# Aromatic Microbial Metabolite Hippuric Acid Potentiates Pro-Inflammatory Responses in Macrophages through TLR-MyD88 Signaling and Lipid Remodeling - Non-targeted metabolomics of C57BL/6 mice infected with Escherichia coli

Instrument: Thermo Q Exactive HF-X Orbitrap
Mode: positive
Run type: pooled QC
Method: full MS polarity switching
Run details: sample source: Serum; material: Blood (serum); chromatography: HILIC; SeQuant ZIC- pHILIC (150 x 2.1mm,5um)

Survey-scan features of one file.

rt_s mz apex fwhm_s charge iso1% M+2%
631 142.9485 6.4e5 35 - - -
631 162.1129 3.5e5 5 - - -
632 291.1303 1.4e6 9 1 10 -
632 338.8868 2.6e5 38 - - -
633 337.1722 1.2e6 9 1 11 -
635 334.1249 3.4e5 8 - - -
636 239.1396 4.0e6 27 - - -
636 177.0511 6.9e5 9 - - -
636 134.0450 3.5e5 9 - - -
644 277.1037 3.2e6 8 1 11 -
644 242.6426 3.0e6 10 2 23 -
644 283.0195 1.2e6 9 - - -
644 225.0165 6.9e5 9 - - -
644 278.0642 6.7e5 9 - - -
644 127.0394 6.4e5 9 - - -
645 59.0607 4.6e6 11 - - -
645 261.0376 4.2e5 9 - - -
645 375.1154 3.8e5 9 - - -
645 243.0271 2.7e5 9 - - -
647 205.1189 9.1e5 9 - - -
647 158.9865 3.1e5 44 - - -
648 194.0852 5.7e6 9 - - -
648 521.2729 9.1e5 15 - - -
648 521.0220 7.7e5 17 2 47 -
651 305.0986 4.4e5 8 - - -
651 238.0386 3.0e5 11 - - -
651 263.0880 2.8e5 8 - - -
652 156.9911 7.2e5 94 - - -
653 192.0509 4.5e5 8 - - -
654 59.0608 5.2e6 10 - - -
654 74.0966 1.7e6 140 - - -
655 194.0852 6.3e6 9 - - -
655 171.1133 5.5e6 52 - - -
655 187.0008 6.9e5 9 - - -
655 76.0760 5.0e5 15 - - -
655 315.1591 3.9e5 13 - - -
656 307.0839 6.3e6 11 2 21 -
656 613.1607 3.6e6 8 1 23 8
656 669.0805 2.1e6 8 1 23 42
656 335.0437 6.9e5 9 - - -
